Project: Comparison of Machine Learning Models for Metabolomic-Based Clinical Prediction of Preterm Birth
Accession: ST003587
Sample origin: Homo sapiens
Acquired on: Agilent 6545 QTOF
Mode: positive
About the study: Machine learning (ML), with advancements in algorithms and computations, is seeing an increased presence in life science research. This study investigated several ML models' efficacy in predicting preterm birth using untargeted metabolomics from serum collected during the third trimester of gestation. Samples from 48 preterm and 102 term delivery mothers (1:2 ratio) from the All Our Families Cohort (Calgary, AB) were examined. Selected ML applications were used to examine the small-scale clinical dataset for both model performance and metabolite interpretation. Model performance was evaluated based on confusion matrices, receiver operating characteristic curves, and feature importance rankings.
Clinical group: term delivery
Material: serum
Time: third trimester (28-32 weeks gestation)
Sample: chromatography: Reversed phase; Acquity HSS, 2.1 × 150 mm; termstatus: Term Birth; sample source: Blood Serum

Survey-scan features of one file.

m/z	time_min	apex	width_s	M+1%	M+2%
136.047	1.19	9.9e2	3	-	-
85.498	1.19	7.1e2	5	-	-
191.971	1.19	6.7e2	5	-	-
132.987	1.19	4.4e2	2	-	-
192.979	1.20	2.4e3	4	-	-
86.517	1.20	2.3e3	5	-	-
132.004	1.20	9.7e2	4	-	-
137.019	1.20	7.8e2	5	-	-
163.018	1.20	4.3e2	3	-	-
89.507	1.21	2.1e3	5	-	-
158.963	1.21	1.0e3	4	-	-
107.966	1.21	4.7e2	5	-	-
128.951	1.21	4.5e2	5	-	-
149.046	1.21	1.4e3	2	-	-
205.047	1.21	5.2e2	1	-	-
191.052	1.22	1.1e3	14	-	-
162.050	1.22	6.9e2	2	-	-
248.080	1.22	4.9e2	1	-	-
284.169	1.23	1.4e3	2	-	-
167.091	1.23	1.0e3	4	-	-
208.068	1.23	8.0e2	3	-	-
176.549	1.23	6.0e2	7	-	-
251.043	1.23	5.8e2	5	-	-
391.075	1.23	5.4e2	6	-	-
148.097	1.23	2.2e3	4	-	-
299.029	1.23	1.4e3	5	-	-
247.078	1.23	8.1e2	7	-	-
303.030	1.23	6.9e2	5	-	-
112.050	1.23	5.1e2	4	-	-
264.111	1.23	4.8e2	5	-	-
156.077	1.24	1.7e3	3	-	-
152.031	1.24	1.6e3	4	-	-
302.119	1.24	1.4e3	3	30	-
172.132	1.24	1.1e3	4	-	-
219.097	1.24	9.1e2	3	-	-
203.138	1.24	9.1e2	4	-	-
113.034	1.24	8.7e2	4	-	-
184.057	1.24	8.3e2	5	-	-
110.059	1.24	7.0e2	5	-	-
226.045	1.24	6.6e2	4	-	-
261.144	1.24	5.7e2	3	-	-
395.301	1.24	5.7e2	3	-	-
315.001	1.24	5.5e2	7	-	-
159.117	1.24	5.3e2	3	-	-
234.169	1.24	5.2e2	5	-	-
227.102	1.24	5.0e2	3	-	-
266.158	1.24	4.9e2	2	-	-
149.011	1.24	4.8e2	5	-	-
467.056	1.24	4.4e2	2	-	-
199.112	1.24	2.2e3	3	-	-
186.149	1.24	2.1e3	4	-	-
216.097	1.24	1.9e3	3	-	-
232.117	1.24	1.8e3	4	-	-
204.063	1.24	1.7e3	3	-	-
218.174	1.24	1.6e3	4	-	-
128.070	1.24	1.5e3	3	-	-
176.091	1.24	1.5e3	3	-	-
184.096	1.24	1.3e3	5	-	-
244.126	1.24	1.3e3	3	-	-
298.182	1.24	1.2e3	3	-	-
291.068	1.24	1.2e3	4	-	-
146.081	1.24	1.2e3	4	-	-
124.086	1.24	1.2e3	5	-	-
267.058	1.24	1.1e3	3	-	-
146.092	1.24	1.1e3	5	-	-
200.163	1.24	1.1e3	4	-	-
125.071	1.24	1.1e3	5	-	-
191.019	1.24	1.1e3	4	-	-
299.195	1.24	1.0e3	3	-	-
200.100	1.24	9.8e2	3	-	-
234.096	1.24	9.4e2	4	-	-
73.084	1.24	9.0e2	3	-	-
259.128	1.24	9.0e2	3	-	-
198.148	1.24	8.5e2	4	-	-
246.205	1.24	8.5e2	4	-	-
230.112	1.24	8.2e2	3	-	-
185.164	1.24	7.0e2	5	-	-
248.112	1.24	6.8e2	3	-	-
110.071	1.24	6.8e2	4	-	-
56.049	1.24	6.4e2	4	-	-
170.092	1.24	6.1e2	3	-	-
226.107	1.24	6.1e2	4	-	-
315.190	1.24	6.1e2	3	-	-
328.221	1.24	5.7e2	4	-	-
170.117	1.24	5.6e2	3	-	-
170.081	1.24	5.6e2	4	-	-
293.170	1.24	5.6e2	2	-	-
175.115	1.24	5.5e2	4	-	-
103.054	1.24	5.1e2	2	-	-
206.138	1.24	5.1e2	3	-	-
152.107	1.24	5.1e2	4	-	-
211.068	1.24	5.1e2	8	-	-
231.141	1.24	5.1e2	4	-	-
176.128	1.24	4.8e2	1	-	-
172.169	1.24	4.8e2	3	-	-
267.169	1.24	4.7e2	3	-	-
275.121	1.24	4.7e2	3	-	-
365.140	1.24	4.7e2	6	-	-
157.097	1.24	4.5e2	4	-	-
211.108	1.24	4.4e2	3	-	-
